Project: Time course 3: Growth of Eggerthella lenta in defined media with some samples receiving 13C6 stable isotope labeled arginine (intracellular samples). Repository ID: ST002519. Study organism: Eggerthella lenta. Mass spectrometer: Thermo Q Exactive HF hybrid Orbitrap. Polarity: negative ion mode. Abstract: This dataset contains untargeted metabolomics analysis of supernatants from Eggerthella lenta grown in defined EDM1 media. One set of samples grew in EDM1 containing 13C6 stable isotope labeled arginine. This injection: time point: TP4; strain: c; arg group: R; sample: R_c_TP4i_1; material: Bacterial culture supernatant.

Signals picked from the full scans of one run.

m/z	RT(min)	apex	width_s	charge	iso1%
130.937	6.76	2.5e4	8	-	-
372.808	6.76	2.5e4	4	-	-
301.805	6.76	2.4e4	6	-	-
202.858	6.76	2.3e4	5	-	-
331.933	6.76	2.3e4	4	-	-
174.864	6.76	2.3e4	7	-	-
224.909	6.76	2.2e4	6	-	-
316.779	6.76	2.1e4	5	-	-
242.855	6.76	2.1e4	4	-	-
289.886	6.76	2.1e4	4	-	-
219.950	6.76	1.9e4	5	-	-
338.860	6.76	1.8e4	4	-	-
348.860	6.76	1.8e4	4	-	-
118.900	6.76	1.8e4	7	-	-
378.812	6.76	1.6e4	6	-	-
361.817	6.76	1.6e4	4	-	-
293.176	6.76	1.4e4	21	-	-
220.873	6.76	1.4e4	4	-	-
122.976	6.76	1.4e4	9	-	-
342.854	6.76	1.3e4	4	-	-
270.797	6.76	1.0e4	4	-	-
335.891	6.77	1.0e5	6	-	-
160.936	6.77	7.9e4	7	-	-
235.820	6.77	4.6e4	4	-	-
239.903	6.77	4.2e4	8	-	-
245.849	6.77	3.8e4	4	-	-
207.919	6.77	3.3e4	7	-	-
192.911	6.77	2.7e4	5	-	-
226.909	6.77	2.6e4	4	-	-
184.916	6.77	1.9e4	7	-	-
324.863	6.77	1.9e4	4	-	-
190.923	6.77	1.6e4	6	-	-
207.051	6.77	1.5e4	24	-	-
323.867	6.77	1.4e4	5	-	-
265.956	6.77	1.4e4	4	-	-
209.919	6.77	1.4e4	5	-	-
189.921	6.77	1.4e4	8	-	-
61.980	6.77	1.2e4	6	-	-
132.900	6.78	1.0e5	9	-	-
174.926	6.78	1.0e5	8	1	13
118.924	6.78	9.5e4	7	-	-
146.966	6.78	8.8e4	5	-	-
137.892	6.78	8.0e4	7	-	-
117.925	6.78	7.5e4	7	-	-
273.891	6.78	5.7e4	6	-	-
171.932	6.78	5.0e4	8	-	-
334.892	6.78	4.2e4	4	-	-
97.931	6.78	3.0e4	8	-	-
196.903	6.78	2.5e4	3	-	-
159.939	6.78	2.3e4	8	-	-
119.924	6.78	1.7e4	6	-	-
84.939	6.78	1.7e4	6	-	-
128.929	6.78	1.6e4	7	-	-
191.932	6.78	1.6e4	8	-	-
171.947	6.78	1.5e4	7	-	-
158.939	6.78	1.3e4	8	-	-
212.019	6.78	1.2e4	11	-	-
233.155	6.78	1.1e4	13	-	-
100.649	6.78	1.1e4	3	-	-
115.916	6.80	7.3e4	7	-	-
272.821	6.80	5.5e4	3	-	-
212.911	6.80	4.8e4	6	-	-
183.934	6.80	3.2e4	4	-	-
326.816	6.80	3.2e4	2	-	-
236.953	6.80	2.8e4	4	-	-
129.976	6.80	2.7e4	4	-	-
147.927	6.80	2.5e4	7	-	-
83.931	6.80	2.3e4	7	-	-
190.861	6.80	1.9e4	3	-	-
147.947	6.80	1.7e4	5	-	-
115.570	6.80	1.3e4	5	-	-
116.273	6.80	1.1e4	6	-	-
131.091	6.80	1.0e4	15	-	-
127.015	6.80	1.0e4	11	-	-
315.894	6.80	9.8e3	4	-	-
112.040	6.81	1.1e4	11	-	-
236.930	6.82	1.0e4	7	-	-
378.204	6.84	5.7e4	5	1	23
442.813	6.84	4.0e4	7	-	-
228.885	6.84	1.4e4	8	-	-
384.841	6.84	1.2e4	3	-	-
538.738	6.84	1.1e4	4	-	-
706.661	6.84	1.0e4	3	-	-
212.921	6.86	1.2e5	6	-	-
548.767	6.86	1.1e5	4	-	-
632.729	6.86	4.8e4	4	-	-
550.766	6.86	4.5e4	4	-	-
716.690	6.86	3.3e4	4	-	-
634.727	6.86	2.0e4	4	-	-
280.909	6.86	1.8e4	7	-	-
574.692	6.86	1.7e4	4	-	-
98.907	6.86	1.7e4	11	-	-
800.652	6.86	1.3e4	3	-	-
612.736	6.86	1.2e4	4	-	-
370.815	6.87	3.2e4	7	-	-
286.854	6.87	3.1e4	7	-	-
368.813	6.87	2.5e4	8	-	-
490.731	6.87	2.2e4	6	-	-
214.919	6.87	2.0e4	6	-	-
526.774	6.87	1.6e4	5	-	-
446.810	6.87	1.5e4	7	-	-
403.849	6.87	1.4e4	5	-	-
313.873	6.87	1.2e4	4	-	-
397.834	6.87	1.2e4	7	-	-
540.736	6.87	1.0e4	4	-	-
358.852	6.88	5.2e4	9	-	-
91.019	6.88	5.1e4	8	-	-
444.813	6.88	3.6e4	7	-	-
406.769	6.88	2.3e4	7	-	-
117.042	6.88	2.1e4	27	-	-
454.776	6.88	1.8e4	6	-	-
362.848	6.88	1.7e4	7	-	-
364.870	6.88	1.6e4	9	-	-
528.774	6.88	1.4e4	5	-	-
456.775	6.88	1.3e4	6	-	-
452.775	6.88	1.3e4	6	-	-
145.950	6.89	9.0e4	8	-	-
200.890	6.89	7.9e4	10	-	-
360.852	6.89	4.1e4	8	-	-
276.890	6.89	2.5e4	12	-	-
288.851	6.89	1.8e4	8	-	-
118.931	6.91	6.3e4	10	-	-
162.940	6.92	3.5e4	6	-	-
172.958	6.92	1.9e4	6	-	-
300.815	6.92	1.8e4	12	-	-
120.928	6.93	2.0e4	9	-	-
144.891	6.94	1.0e5	4	-	-
117.925	6.94	8.4e4	11	-	-
132.900	6.94	7.6e4	39	-	-
276.018	6.94	7.2e4	3	-	-
115.916	6.94	6.9e4	7	-	-
278.018	6.94	5.3e4	4	-	-
116.905	6.94	5.2e4	23	-	-
90.987	6.94	5.0e4	25	-	-
183.934	6.94	4.6e4	4	-	-
190.861	6.94	3.7e4	4	-	-
217.880	6.94	3.6e4	6	-	-
94.981	6.94	3.3e4	96	-	-
213.010	6.94	2.7e4	3	-	-
116.897	6.94	2.3e4	44	-	-
116.996	6.94	1.8e4	23	-	-
245.875	6.94	1.5e4	4	-	-
108.902	6.94	1.3e4	6	-	-
113.989	6.94	1.2e4	4	-	-
110.899	6.94	1.1e4	3	-	-
192.858	6.94	1.1e4	7	-	-
272.821	6.95	4.2e4	8	-	-
274.891	6.95	4.1e4	13	-	-
115.914	6.95	3.7e4	5	-	-
255.927	6.95	2.8e4	5	-	-
138.890	6.95	2.6e4	13	-	-
395.933	6.95	2.5e4	4	-	-
330.809	6.95	2.5e4	10	-	-
219.950	6.95	2.5e4	6	-	-
189.932	6.95	2.4e4	16	-	-
217.866	6.95	2.0e4	15	-	-
361.980	6.95	1.7e4	3	-	-
233.936	6.95	1.5e4	4	-	-
231.939	6.95	1.3e4	3	-	-
164.035	6.95	1.1e4	18	-	-
265.956	6.96	1.5e4	19	-	-
128.878	6.96	1.1e4	13	-	-
164.836	6.96	1.1e4	6	-	-
119.908	6.98	1.2e5	21	-	-
195.811	6.98	4.2e4	6	-	-
160.842	6.98	2.8e4	12	-	-
216.877	6.98	2.1e4	5	-	-
419.853	6.98	1.8e4	5	-	-
126.881	6.98	1.8e4	13	-	-
168.836	6.98	1.4e4	21	-	-
155.866	6.99	1.3e5	12	-	-
100.916	6.99	1.0e5	4	-	-
160.936	6.99	8.1e4	29	-	-
214.880	6.99	7.1e4	14	-	-
180.900	6.99	7.1e4	20	-	-
261.893	6.99	4.9e4	8	-	-
197.808	6.99	4.8e4	8	-	-
121.905	6.99	4.0e4	14	-	-
297.869	6.99	4.0e4	6	-	-
164.898	6.99	4.0e4	14	-	-
192.900	6.99	3.6e4	19	-	-
136.910	6.99	3.2e4	16	-	-
236.953	6.99	3.1e4	29	-	-
225.898	6.99	3.1e4	10	-	-
170.833	6.99	3.1e4	13	-	-
258.819	6.99	2.7e4	11	-	-
199.805	6.99	2.7e4	6	-	-
182.897	6.99	2.4e4	21	-	-
157.863	6.99	2.2e4	10	-	-
211.886	6.99	2.1e4	18	-	-
359.878	6.99	1.8e4	5	-	-
182.871	6.99	1.8e4	12	-	-
205.840	6.99	1.8e4	13	-	-
266.851	6.99	1.4e4	14	-	-
362.876	6.99	1.4e4	17	-	-
198.874	6.99	1.3e4	3	-	-
114.020	6.99	1.2e4	5	-	-
138.907	6.99	1.2e4	6	-	-
118.900	6.99	1.2e4	12	-	-
128.072	6.99	1.1e4	6	-	-
165.894	7.00	1.3e5	13	-	-
219.845	7.00	1.2e5	12	-	-
267.848	7.00	1.1e5	13	-	-
171.832	7.00	9.5e4	9	-	-
317.830	7.00	9.5e4	10	-	-
194.924	7.00	5.5e4	43	-	-
263.890	7.00	4.6e4	8	-	-
136.863	7.00	4.3e4	19	-	-
215.869	7.00	4.2e4	11	-	-
299.866	7.00	3.8e4	11	-	-
162.839	7.00	3.2e4	7	-	-
256.822	7.00	3.2e4	6	-	-
253.827	7.00	3.0e4	5	-	-
170.871	7.00	2.8e4	13	-	-
207.837	7.00	2.6e4	14	-	-
154.869	7.00	2.6e4	13	-	-
187.861	7.00	2.4e4	8	-	-
218.877	7.00	2.4e4	9	-	-
194.898	7.00	2.4e4	17	-	-
189.862	7.00	2.3e4	6	-	-
135.903	7.00	2.2e4	23	-	-
172.868	7.00	2.2e4	14	-	-
156.866	7.00	2.2e4	9	-	-
357.881	7.00	2.0e4	11	-	-
161.903	7.00	2.0e4	6	-	-
211.915	7.00	1.8e4	9	-	-
271.922	7.00	1.7e4	16	-	-
234.851	7.00	1.6e4	6	-	-
348.860	7.00	1.6e4	23	-	-
241.794	7.00	1.4e4	11	-	-
301.863	7.00	1.4e4	6	-	-
101.952	7.00	1.4e4	16	-	-
197.890	7.00	1.4e4	16	-	-
137.898	7.00	1.4e4	17	-	-
235.827	7.00	1.3e4	24	-	-
148.910	7.00	1.3e4	13	-	-
187.098	7.00	1.3e4	13	-	-
98.958	7.00	1.0e4	8	-	-
238.913	7.00	9.9e3	8	-	-
196.922	7.01	1.1e4	6	-	-
196.877	7.02	1.9e4	18	-	-
100.952	7.04	1.0e5	7	-	-
144.954	7.04	9.3e4	6	-	-
134.865	7.04	8.8e4	11	-	-
221.843	7.04	7.3e4	12	-	-
194.856	7.04	4.5e4	9	-	-
144.918	7.04	4.3e4	9	-	-
196.853	7.04	4.2e4	10	-	-
159.939	7.04	2.7e4	18	-	-
173.829	7.04	2.4e4	9	-	-
174.930	7.04	2.3e4	20	-	-
319.827	7.04	2.1e4	10	-	-
269.845	7.04	2.0e4	16	-	-
232.854	7.04	1.9e4	17	-	-
245.895	7.04	1.9e4	21	-	-
281.950	7.04	1.5e4	31	-	-
253.794	7.04	1.4e4	7	-	-
82.972	7.04	1.4e4	4	-	-
221.875	7.04	1.4e4	6	-	-
188.888	7.04	1.3e4	7	-	-
223.840	7.04	1.3e4	15	-	-
172.830	7.04	1.2e4	11	-	-
115.943	7.05	1.1e5	7	-	-
325.862	7.05	7.9e4	17	1	20
115.916	7.05	6.6e4	7	-	-
90.934	7.05	3.7e4	27	-	-
331.933	7.05	2.5e4	22	-	-
321.904	7.05	2.2e4	13	-	-
198.851	7.05	2.1e4	6	-	-
296.829	7.05	1.7e4	21	-	-
166.895	7.05	1.6e4	11	-	-
116.273	7.05	1.4e4	12	-	-
98.949	7.05	1.3e4	10	-	-
292.870	7.05	1.2e4	4	-	-
361.816	7.05	1.1e4	6	-	-
243.899	7.06	5.7e4	9	-	-
172.978	7.06	1.8e4	8	-	-
226.909	7.07	3.5e4	9	-	-
301.805	7.07	1.6e4	29	-	-
316.833	7.07	1.6e4	10	-	-
89.926	7.07	1.4e4	5	-	-
387.834	7.07	1.2e4	9	-	-
321.768	7.07	9.8e3	9	-	-
191.932	7.08	1.4e4	19	-	-
388.842	7.09	2.9e4	23	-	-
140.986	7.09	2.1e4	11	-	-
257.857	7.09	1.4e4	16	-	-
144.434	7.09	1.2e4	11	-	-
115.907	7.09	1.1e4	6	-	-
208.825	7.09	1.1e4	10	-	-
232.931	7.11	9.6e4	17	1	16
202.929	7.11	7.4e4	26	-	-
229.874	7.11	6.7e4	19	-	-
144.916	7.11	5.6e4	6	-	-
229.937	7.11	4.0e4	11	-	-
207.919	7.11	3.8e4	25	-	-
233.931	7.11	3.6e4	42	-	-
178.903	7.11	3.3e4	37	-	-
206.906	7.11	3.1e4	9	-	-
336.859	7.11	2.6e4	11	-	-
145.931	7.11	2.6e4	14	-	-
147.927	7.11	2.5e4	21	-	-
279.857	7.11	2.3e4	16	-	-
175.930	7.11	2.3e4	9	-	-
248.922	7.11	2.3e4	23	-	-
340.859	7.11	2.1e4	17	-	-
101.938	7.11	1.9e4	13	-	-
236.930	7.11	1.7e4	14	-	-
282.841	7.11	1.7e4	13	-	-
188.942	7.11	1.7e4	12	-	-
394.756	7.11	1.7e4	21	-	-
175.909	7.11	1.6e4	5	-	-
126.031	7.11	1.6e4	75	-	-
342.855	7.11	1.6e4	23	-	-
349.868	7.11	1.6e4	15	-	-
148.939	7.11	1.5e4	11	-	-
85.947	7.11	1.5e4	30	-	-
309.857	7.11	1.5e4	20	-	-
340.836	7.11	1.5e4	16	-	-
225.906	7.11	1.3e4	8	-	-
176.895	7.11	1.3e4	11	-	-
189.921	7.11	1.2e4	7	-	-
113.904	7.11	1.2e4	30	-	-
273.884	7.11	1.2e4	9	-	-
82.972	7.11	1.2e4	7	-	-
194.956	7.11	1.1e4	8	-	-
143.054	7.11	1.1e4	14	-	-
263.856	7.11	1.0e4	11	-	-
175.888	7.11	9.7e3	11	-	-
275.880	7.12	7.2e4	25	-	-
102.949	7.12	4.5e4	42	-	-
83.931	7.12	3.4e4	23	-	-
276.018	7.12	3.2e4	4	-	-
131.071	7.12	2.6e4	11	-	-
278.018	7.12	2.0e4	5	-	-
158.939	7.12	1.8e4	7	-	-
158.046	7.12	1.6e4	17	-	-
86.000	7.12	1.5e4	9	-	-
234.872	7.12	1.5e4	16	-	-
164.035	7.12	1.4e4	6	-	-
173.884	7.12	1.4e4	28	-	-
84.009	7.12	1.3e4	4	-	-
122.025	7.12	1.2e4	6	-	-
117.932	7.12	1.1e4	12	-	-
100.930	7.13	6.6e4	13	-	-
100.926	7.13	5.8e4	16	-	-
372.808	7.13	4.0e4	25	-	-
245.849	7.13	3.9e4	20	-	-
386.842	7.13	3.5e4	11	-	-
277.877	7.13	2.8e4	28	-	-
363.944	7.13	2.6e4	5	-	-
130.937	7.13	2.5e4	17	-	-
144.943	7.13	2.3e4	21	-	-
307.856	7.13	2.3e4	25	-	-
101.941	7.13	1.9e4	22	-	-
115.570	7.13	1.4e4	12	-	-
197.909	7.13	1.3e4	14	-	-
133.924	7.13	1.2e4	8	-	-
115.916	7.14	8.2e4	16	-	-
116.952	7.14	5.5e4	11	-	-
290.854	7.14	1.7e4	16	-	-
156.012	7.14	1.3e4	6	-	-
362.779	7.14	1.3e4	9	-	-
316.779	7.14	1.2e4	7	-	-
101.220	7.14	1.1e4	11	-	-
100.916	7.17	1.3e5	10	-	-
217.854	7.17	6.1e4	25	-	-
343.886	7.17	2.1e4	16	-	-
219.833	7.17	1.0e4	11	-	-
214.859	7.18	3.2e4	20	-	-
277.829	7.18	3.0e4	27	-	-
209.919	7.18	2.2e4	24	-	-
144.956	7.19	1.2e5	10	-	-
202.858	7.19	3.1e4	18	-	-
128.929	7.19	2.8e4	41	-	-
335.912	7.19	2.8e4	23	-	-
334.892	7.19	2.7e4	17	-	-
292.837	7.19	1.7e4	20	-	-
128.038	7.19	1.3e4	13	-	-
293.176	7.19	1.2e4	8	-	-
113.949	7.19	1.1e4	13	-	-
234.820	7.20	1.3e5	24	-	-
201.859	7.20	1.1e5	22	-	-
199.851	7.20	1.0e5	27	-	-
198.865	7.20	6.0e4	21	-	-
144.917	7.20	5.6e4	9	-	-
235.820	7.20	3.4e4	5	-	-
218.854	7.20	3.3e4	22	-	-
144.932	7.20	2.9e4	30	-	-
196.895	7.20	2.2e4	18	-	-
353.915	7.20	2.1e4	17	-	-
168.981	7.20	2.1e4	13	-	-
156.030	7.20	2.0e4	54	-	-
101.936	7.20	1.8e4	12	-	-
345.883	7.20	1.8e4	15	-	-
385.834	7.20	1.7e4	22	-	-
173.969	7.20	1.5e4	16	-	-
232.826	7.20	1.2e4	28	-	-
302.899	7.20	1.2e4	6	-	-
141.031	7.20	1.1e4	13	-	-
